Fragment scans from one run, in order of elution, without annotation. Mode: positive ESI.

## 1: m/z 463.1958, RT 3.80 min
152.0613:58, 165.0898:88, 259.1654:77, 259.2061:122, 262.9834:58, 278.9079:58, 282.2787:85, 297.0810:58, 309.0210:85, 375.2280:69, 426.3703:64, 427.2075:85, 427.2935:61, 435.1408:88, 439.0116:85, 461.2078:82, 461.3150:133, 463.1923:999

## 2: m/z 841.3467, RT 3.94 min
158.9576:74, 165.1301:120, 181.1049:100, 194.1295:86, 337.0964:77, 365.1449:89, 400.8459:80, 463.9680:106, 483.4319:92, 537.0810:106, 590.9702:80, 624.0728:83, 661.2460:100, 681.7841:86, 736.9717:86, 781.3347:169, 782.3477:77, 841.3458:999

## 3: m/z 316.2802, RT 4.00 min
125.1039:46, 146.0950:58, 149.0586:999, 150.0627:86, 151.1485:45, 171.0132:41, 237.2218:43, 250.2507:108, 271.0864:51, 316.2824:295

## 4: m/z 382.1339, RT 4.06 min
109.0921:388, 110.9197:194, 204.8884:176, 231.0533:222, 287.2031:213, 298.7979:231, 312.8758:305, 318.9052:148, 320.1284:204, 325.1462:157, 341.0049:185, 343.1021:250, 347.2111:194, 362.1720:176, 369.2048:231, 372.0153:167, 373.0641:305, 382.1325:999

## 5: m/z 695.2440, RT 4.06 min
228.1399:81, 259.1686:87, 261.1131:94, 269.0909:87, 337.1053:195, 365.1341:94, 381.1304:999, 382.1381:313, 383.1494:91, 440.9870:84, 455.4793:94, 477.0869:108, 486.9683:161, 525.1716:87, 548.2840:108, 573.2966:77, 656.9834:94, 685.2692:91

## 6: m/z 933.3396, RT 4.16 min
469.0472:50, 619.2243:999, 620.2286:371, 621.2275:104, 637.2327:78

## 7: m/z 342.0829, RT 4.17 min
105.0303:927, 106.0342:85, 149.0582:999, 150.0617:138, 163.0736:47, 212.9830:43, 220.9873:82, 238.9970:188, 265.0165:190, 266.0173:60, 267.0146:55, 281.0359:58, 283.0255:906, 284.0308:85, 285.0283:68, 340.1065:60, 342.0822:130

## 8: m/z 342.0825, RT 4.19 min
105.0299:702, 149.0581:853, 150.0611:105, 163.0725:62, 182.9651:52, 220.9891:97, 238.9974:163, 263.0190:57, 265.0154:157, 266.0136:73, 267.0153:43, 283.0273:999, 284.0281:114, 285.0301:70, 340.1164:48, 342.0844:226

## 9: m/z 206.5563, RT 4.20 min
105.0300:999, 106.0336:75, 106.9385:48, 123.1187:42, 160.9887:92, 179.0024:132, 182.9750:40, 194.9811:40, 195.0500:257, 197.0135:110, 204.0544:215, 204.1265:42

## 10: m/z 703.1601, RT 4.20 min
267.0585:41, 371.0815:41, 389.0542:310, 389.1963:42, 390.0438:85, 391.0513:67, 392.0403:41, 407.0588:999, 408.0625:163, 409.0525:426, 410.0567:52, 703.1641:95

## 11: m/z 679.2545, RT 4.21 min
337.1052:437, 338.1055:132, 365.1357:999, 366.1360:150, 367.1371:56, 612.0592:40, 643.4474:41, 671.5636:44

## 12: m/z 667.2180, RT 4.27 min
89.0558:61, 337.1061:999, 338.1083:310, 339.2510:47, 353.0955:170, 355.2111:43

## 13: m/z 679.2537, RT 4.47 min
337.1054:999, 338.1096:228, 365.1362:547, 366.1394:181

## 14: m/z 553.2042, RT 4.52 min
149.0588:166, 193.0843:36, 225.1307:29, 251.0789:45, 261.1443:31, 275.1495:29, 333.0968:78, 333.2195:35, 438.9959:29, 445.7113:30, 491.7684:29, 517.3242:31, 549.8212:32, 550.0547:31, 551.3182:119, 551.5696:102, 551.6539:48, 553.2051:999

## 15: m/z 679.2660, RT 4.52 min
89.0572:95, 155.0965:169, 168.0983:72, 215.1333:61, 289.6969:95, 309.1925:61, 337.1056:999, 337.1496:77, 338.1088:124, 365.1362:866, 366.1364:194, 366.1674:77, 367.1188:88, 393.2101:65, 475.9711:81, 485.7537:61, 676.4002:122, 677.3587:65

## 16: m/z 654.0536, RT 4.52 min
113.0415:41, 133.0900:60, 337.1052:999, 338.1055:276, 339.1123:78, 407.0578:41, 495.2437:50, 654.0458:160

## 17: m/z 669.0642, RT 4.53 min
89.0490:81, 133.0851:150, 155.0973:78, 171.1082:72, 335.1657:92, 339.1936:78, 365.1438:76, 407.2074:101, 536.6580:90, 629.3882:74, 647.4465:99, 648.3454:78, 662.0804:78, 666.9848:83, 667.0742:282, 667.2878:81, 667.4161:110, 669.0613:999

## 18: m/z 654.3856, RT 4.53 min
89.0559:74, 155.0982:63, 177.1016:52, 188.1019:127, 221.1323:52, 289.6844:80, 337.1029:999, 337.2119:61, 338.1084:183, 339.1823:52, 355.2350:49, 365.1438:63, 407.2077:86, 541.2004:50, 650.8072:50, 651.3228:136, 652.3740:52, 654.3860:637

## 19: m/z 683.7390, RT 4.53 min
133.0846:141, 265.1636:67, 337.1041:146, 338.1096:346, 365.1336:785, 366.1389:791, 367.1490:81, 439.9351:71, 451.2301:156, 595.5895:75, 651.3243:67, 667.7041:104, 676.4169:71, 680.4625:121, 681.4196:121, 681.7726:125, 682.0771:167, 683.7335:999

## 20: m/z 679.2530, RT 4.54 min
337.1061:588, 338.1126:65, 365.1370:999, 366.1405:219

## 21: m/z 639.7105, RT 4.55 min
133.0850:76, 165.0903:33, 177.1111:44, 188.0994:78, 251.1521:40, 279.8294:34, 291.2384:50, 347.1999:29, 366.1399:35, 407.2042:41, 616.2194:34, 626.0481:30, 632.3933:38, 636.4316:34, 637.3701:117, 637.7071:87, 638.0479:189, 639.7110:999

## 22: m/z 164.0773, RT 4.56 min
105.0302:999, 106.0342:149, 164.0771:248

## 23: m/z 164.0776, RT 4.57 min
105.0300:999, 106.0342:97, 164.0759:372

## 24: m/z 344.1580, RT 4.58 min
105.0304:122, 163.0739:999, 164.0779:108

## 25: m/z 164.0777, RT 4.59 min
105.0305:999, 106.0335:118, 164.0780:349

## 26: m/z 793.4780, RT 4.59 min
89.0555:22, 131.0639:15, 133.0828:47, 175.0935:19, 177.1165:25, 188.1002:14, 221.1410:28, 247.2043:17, 254.1426:16, 291.2358:24, 309.1918:14, 353.2227:13, 365.1345:24, 617.8652:14, 790.4653:37, 790.9892:92, 791.4973:95, 793.4726:999

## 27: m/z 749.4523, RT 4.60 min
89.0563:29, 131.0676:10, 133.0832:36, 144.0738:11, 177.1100:52, 199.1230:29, 221.1380:30, 243.1531:15, 247.2051:22, 255.1531:10, 265.1619:10, 291.2295:16, 292.2336:10, 707.2836:10, 746.4412:34, 746.9680:110, 747.4691:81, 749.4477:999

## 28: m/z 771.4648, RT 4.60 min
87.0396:22, 89.0558:22, 133.0818:59, 155.1001:18, 165.0869:18, 177.1140:46, 199.1229:21, 210.1138:15, 221.1341:22, 291.2326:29, 365.1319:17, 427.1148:34, 428.1131:15, 433.0510:15, 768.4635:30, 768.9765:111, 769.4799:88, 771.4603:999

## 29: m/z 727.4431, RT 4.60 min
89.0559:29, 121.0628:18, 131.0687:15, 133.0833:52, 155.0969:18, 177.1110:48, 188.1008:16, 199.1227:19, 209.1170:15, 221.1342:16, 243.1521:29, 247.2088:23, 265.1680:32, 291.2345:18, 724.4218:34, 724.9583:74, 725.4552:65, 727.4341:999

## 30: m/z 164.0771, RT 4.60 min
105.0304:999, 106.0330:131, 164.0757:390

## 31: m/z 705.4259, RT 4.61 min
365.1364:999, 366.1400:195, 705.4227:224

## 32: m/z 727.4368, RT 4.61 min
89.0559:15, 117.0882:12, 121.0635:14, 133.0829:40, 165.0875:15, 177.1092:33, 221.1401:12, 232.1291:11, 243.1485:16, 247.2054:23, 291.2344:20, 309.1906:12, 311.2028:11, 507.2884:11, 724.4341:19, 724.9532:103, 725.4589:86, 727.4344:999

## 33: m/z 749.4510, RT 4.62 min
133.0818:33, 144.0767:20, 146.0918:16, 155.0974:14, 166.0866:20, 177.1115:21, 221.1423:16, 243.1513:13, 265.1606:22, 291.2327:23, 292.2281:14, 683.9230:15, 707.2911:19, 716.9363:12, 746.4257:25, 746.9648:110, 747.4694:67, 749.4464:999

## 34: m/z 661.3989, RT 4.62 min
80.0492:16, 89.0561:25, 124.0782:13, 133.0838:64, 155.0982:15, 165.0904:17, 177.1094:32, 221.1346:17, 243.1505:16, 265.1669:14, 291.2337:26, 365.1349:126, 366.1414:25, 451.2466:13, 658.3875:21, 658.9170:63, 659.4162:55, 661.3958:999

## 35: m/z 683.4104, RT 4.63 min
89.0556:27, 133.0845:35, 165.0894:10, 175.0935:11, 177.1107:19, 199.1216:16, 210.1148:11, 221.1381:26, 243.1536:10, 265.1620:11, 291.2290:13, 365.1360:46, 366.1416:41, 672.4233:11, 680.3985:19, 680.9283:95, 681.4346:73, 683.4088:999

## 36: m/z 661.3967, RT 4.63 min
89.0564:27, 121.0629:10, 133.0825:54, 144.0743:10, 166.0884:10, 177.1094:19, 199.1261:16, 221.1393:36, 243.1544:9, 247.2050:16, 265.1667:12, 291.2300:19, 365.1400:16, 650.3917:10, 658.3885:21, 658.9221:60, 659.4224:55, 661.3961:999

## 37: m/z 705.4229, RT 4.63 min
89.0595:19, 122.0631:10, 124.0793:13, 133.0846:35, 177.1100:17, 188.1007:18, 221.1406:12, 247.2050:24, 265.1610:16, 291.2308:16, 298.1642:10, 333.7241:10, 365.1374:212, 366.1407:47, 694.4363:12, 702.9485:44, 703.4414:64, 705.4210:999

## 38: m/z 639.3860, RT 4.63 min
89.0558:27, 133.0843:36, 155.0970:16, 166.0888:10, 168.1088:8, 177.1126:28, 199.1230:7, 209.1140:8, 221.1370:23, 247.2021:10, 291.2357:9, 292.2441:9, 333.2093:11, 339.1556:19, 636.3782:27, 636.8997:47, 637.4044:46, 639.3827:999

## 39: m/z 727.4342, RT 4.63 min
90.0589:18, 124.0772:20, 127.1463:23, 133.0830:37, 166.0870:31, 177.1123:56, 210.1154:26, 221.1385:40, 254.1437:21, 265.1632:23, 291.2314:30, 309.1900:16, 451.2384:20, 694.9228:20, 724.4188:26, 724.9561:116, 725.4637:51, 727.4355:999

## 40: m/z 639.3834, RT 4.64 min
89.0554:20, 133.0838:47, 155.0940:12, 165.0895:10, 177.1110:24, 199.1261:17, 221.1382:16, 243.1495:10, 254.1430:10, 265.1628:14, 291.2322:13, 339.1566:17, 628.3945:11, 628.8914:14, 636.3741:22, 636.9034:72, 637.4068:64, 639.3814:999

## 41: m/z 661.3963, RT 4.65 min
89.0570:19, 133.0847:13, 155.0983:18, 165.0886:18, 177.1131:18, 178.1152:10, 210.1167:11, 221.1368:15, 243.1470:11, 247.2020:11, 365.1426:18, 650.4049:12, 658.4012:15, 658.7134:12, 658.9153:64, 659.0442:14, 659.4161:50, 661.3954:999

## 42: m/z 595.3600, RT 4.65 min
85.0966:9, 89.0558:46, 121.0635:11, 133.0832:44, 165.0891:14, 166.0893:11, 175.0968:9, 177.1096:31, 199.1237:10, 221.1371:18, 243.1538:12, 247.2041:7, 265.1591:13, 291.2335:21, 592.3441:25, 592.8473:23, 593.3727:24, 595.3560:999

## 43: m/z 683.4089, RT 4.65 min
89.0574:24, 121.0625:21, 133.0818:47, 165.0847:18, 177.1106:29, 254.1465:18, 291.2305:21, 337.1074:24, 338.1058:30, 339.1102:17, 366.1395:52, 367.1433:24, 617.3656:22, 680.3989:47, 680.9284:89, 681.3818:27, 681.4347:62, 683.4100:999

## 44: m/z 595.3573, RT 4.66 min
89.0559:27, 121.0613:9, 131.0672:12, 133.0836:43, 146.0891:10, 165.0910:15, 166.0899:14, 177.1120:28, 210.1151:12, 221.1395:17, 265.1640:12, 291.2294:17, 584.3707:25, 592.3473:18, 592.8759:54, 593.3273:10, 593.3783:37, 595.3568:999

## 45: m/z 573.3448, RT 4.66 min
85.0982:13, 89.0567:34, 133.0828:41, 165.0833:16, 177.1106:25, 221.1393:10, 248.2070:10, 337.0945:9, 499.2909:9, 562.3507:13, 562.8575:9, 570.3364:26, 570.6722:15, 570.8350:26, 571.0043:11, 571.3590:30, 571.6810:18, 573.3439:999

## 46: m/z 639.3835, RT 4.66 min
85.1014:13, 133.0823:53, 177.1099:16, 178.1145:17, 199.1225:15, 210.1264:17, 232.1297:15, 265.1593:17, 291.2354:15, 356.2158:14, 451.2262:21, 495.2573:16, 619.1668:14, 628.3994:17, 636.3671:27, 636.9061:54, 637.3907:81, 639.3834:999

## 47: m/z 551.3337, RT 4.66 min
89.0546:34, 102.0663:12, 124.0799:13, 133.0835:63, 144.0736:12, 155.0949:15, 165.0861:24, 166.0863:11, 177.1069:16, 221.1400:15, 247.2001:21, 291.2287:13, 408.2174:10, 540.8561:16, 548.3506:15, 548.8304:26, 549.3444:11, 551.3309:999

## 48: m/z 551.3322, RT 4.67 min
85.0963:22, 89.0553:30, 121.0604:11, 133.0851:41, 144.0750:11, 155.0986:24, 177.1102:34, 188.1016:15, 199.1232:21, 221.1420:29, 265.1628:13, 291.2328:13, 540.3415:14, 540.8420:12, 548.3240:26, 548.8492:42, 549.3488:25, 551.3307:999

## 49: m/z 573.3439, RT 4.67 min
89.0561:29, 133.0856:11, 155.1001:28, 166.0903:17, 177.1120:35, 209.1150:14, 221.1352:13, 222.1427:14, 562.3356:12, 570.0085:16, 570.3294:36, 570.6739:56, 570.8445:13, 570.8672:17, 570.9995:24, 571.3351:25, 571.3607:21, 573.3435:999

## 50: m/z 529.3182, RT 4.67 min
85.0946:14, 121.0623:18, 133.0851:21, 177.1100:50, 188.1037:17, 221.1391:13, 291.2363:23, 455.2573:13, 455.7619:15, 519.3307:13, 526.3109:25, 526.6542:14, 526.8107:35, 526.9772:16, 527.2919:15, 527.3341:28, 527.6375:13, 529.3171:999

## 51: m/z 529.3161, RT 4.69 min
89.0522:25, 133.0843:47, 144.0741:48, 177.0872:26, 177.1077:47, 205.0723:33, 209.1192:38, 295.0933:26, 451.1770:27, 515.9307:29, 526.3288:41, 526.6395:71, 526.7967:37, 526.9435:52, 526.9788:65, 527.3066:106, 527.6395:31, 529.3151:999

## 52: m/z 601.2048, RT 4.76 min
144.0786:18, 233.0592:11, 233.0834:13, 234.0680:12, 289.1848:13, 353.2427:11, 381.0603:13, 381.0982:56, 383.0954:19, 455.2723:12, 481.1714:23, 485.7550:13, 540.4041:12, 562.4161:13, 583.4520:17, 596.4117:12, 598.4088:19, 601.2036:999

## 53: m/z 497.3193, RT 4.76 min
85.0983:40, 111.0784:20, 113.1321:17, 127.1455:19, 133.0821:44, 161.1176:18, 169.2026:18, 177.1134:44, 188.1017:22, 222.1486:18, 257.1957:18, 265.1693:25, 283.1614:18, 486.3416:19, 495.2387:21, 495.2925:32, 495.3813:53, 497.3208:999

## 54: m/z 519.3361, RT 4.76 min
517.3713:999, 519.3317:419

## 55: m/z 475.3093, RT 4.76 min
473.3438:999, 475.3065:768

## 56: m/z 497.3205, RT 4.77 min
83.0819:14, 85.0958:23, 89.0549:40, 133.0723:13, 146.0927:14, 169.1915:15, 177.1180:20, 232.0725:13, 254.1409:14, 257.2654:14, 407.2829:17, 486.3247:28, 487.5717:13, 494.3082:40, 494.8184:53, 495.3251:14, 495.3984:20, 497.3202:999

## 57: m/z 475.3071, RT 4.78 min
177.1127:53, 472.3032:51, 473.3444:999, 475.3075:837

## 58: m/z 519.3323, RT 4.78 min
508.8427:54, 517.3730:999, 519.3353:922

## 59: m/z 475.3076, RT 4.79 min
89.0560:48, 472.2963:42, 472.7984:50, 473.3461:789, 475.3068:999

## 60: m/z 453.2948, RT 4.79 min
80.0525:10, 89.0580:65, 133.0836:38, 134.0943:8, 177.1133:12, 199.0979:10, 218.0955:10, 251.1047:11, 351.6962:17, 362.2217:8, 396.7348:13, 409.3415:10, 450.2936:19, 450.7829:12, 450.8037:12, 451.2826:19, 451.3776:12, 453.2932:999

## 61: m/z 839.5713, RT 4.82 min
133.0808:6, 227.1286:9, 295.0146:8, 378.0074:5, 422.9953:7, 469.3680:6, 515.3024:5, 555.2910:6, 595.3973:6, 615.7776:7, 765.6420:5, 813.3268:6, 818.5923:7, 819.5922:6, 835.6239:11, 836.6408:10, 837.5441:5, 839.5687:999

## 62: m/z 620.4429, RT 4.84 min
229.9197:19, 245.9356:17, 247.9286:20, 267.9429:27, 289.9419:30, 311.9502:19, 331.9497:35, 351.9650:31, 353.9571:17, 393.9705:52, 413.9753:24, 455.9908:17, 477.9891:94, 540.0094:149, 540.9971:20, 558.0159:76, 617.4343:19, 620.4446:999

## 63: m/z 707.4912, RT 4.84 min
707.4916:999, 707.6142:7

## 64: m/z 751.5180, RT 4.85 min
751.5187:999

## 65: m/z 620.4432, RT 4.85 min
331.9539:16, 351.9579:17, 393.9724:23, 475.9939:15, 477.9912:32, 540.0056:110, 541.0059:16, 558.0130:51, 620.4444:999

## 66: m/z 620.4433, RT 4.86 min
393.9774:26, 475.9944:15, 477.9859:33, 540.0042:72, 558.0185:23, 620.4437:999

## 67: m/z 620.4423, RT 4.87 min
393.9720:17, 475.9985:30, 477.9917:21, 540.0046:108, 558.0148:28, 620.4429:999

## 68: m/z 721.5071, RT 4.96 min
230.9351:20, 365.1275:21, 385.1764:41, 396.1880:17, 403.1837:18, 405.3298:22, 426.2326:18, 439.2371:21, 473.0691:26, 663.4581:27, 666.5475:17, 701.0372:21, 701.8316:17, 717.4614:19, 718.9501:18, 719.4819:30, 719.7607:24, 721.5067:999

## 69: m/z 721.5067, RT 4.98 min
175.1299:20, 337.1233:28, 351.2079:20, 385.1747:33, 397.0657:24, 407.2841:25, 409.3506:23, 425.5125:25, 439.7867:22, 619.4518:20, 657.5250:21, 681.3331:24, 688.2656:32, 704.9003:23, 717.6929:27, 718.4010:25, 719.4448:23, 721.5077:999

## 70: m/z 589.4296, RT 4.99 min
80.9419:16, 87.0374:16, 131.0833:15, 133.1004:14, 175.0792:24, 178.1161:16, 217.1271:18, 264.9884:15, 272.2000:14, 324.2230:15, 381.3214:18, 413.1189:16, 415.2045:14, 442.0181:18, 491.8939:19, 497.2404:14, 544.8578:20, 589.4293:999

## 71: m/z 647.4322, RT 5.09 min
135.0882:48, 177.1122:67, 188.1000:50, 217.0550:48, 295.2233:48, 308.1777:44, 334.0173:43, 336.0736:41, 337.1044:999, 337.2391:41, 338.1047:94, 595.8535:57, 609.3262:50, 638.3596:65, 643.9984:68, 644.5824:43, 645.4053:131, 645.4568:48

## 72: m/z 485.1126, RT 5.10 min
160.9941:169, 203.1430:128, 218.1208:138, 227.0639:190, 263.0854:190, 283.1856:179, 337.1571:128, 423.3182:195, 439.3210:123, 440.3206:113, 441.2962:118, 462.0890:133, 469.3306:753, 470.3518:159, 471.4839:113, 478.8454:169, 483.2765:128, 485.1161:999

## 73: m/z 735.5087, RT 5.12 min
191.0308:488, 214.2415:843, 246.1664:377, 337.0938:732, 338.1086:555, 360.1848:466, 365.1313:888, 418.2961:688, 451.2773:422, 542.6663:621, 593.3452:466, 596.2658:400, 622.0337:422, 624.2039:400, 713.8826:422, 716.5438:555, 733.4142:400, 733.4561:999

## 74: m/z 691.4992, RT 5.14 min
82.9345:47, 99.0794:67, 210.1210:45, 377.2058:63, 388.2944:53, 395.3965:55, 417.2906:55, 437.2617:61, 458.9941:45, 510.4200:57, 631.4174:122, 632.4214:59, 669.0742:57, 687.4370:49, 689.4125:57, 689.4725:69, 689.9155:69, 691.5026:999

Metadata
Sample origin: Homo sapiens
Instrument: maXis
Material: feces
Clinical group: healthy
Title: DrugMetabolism
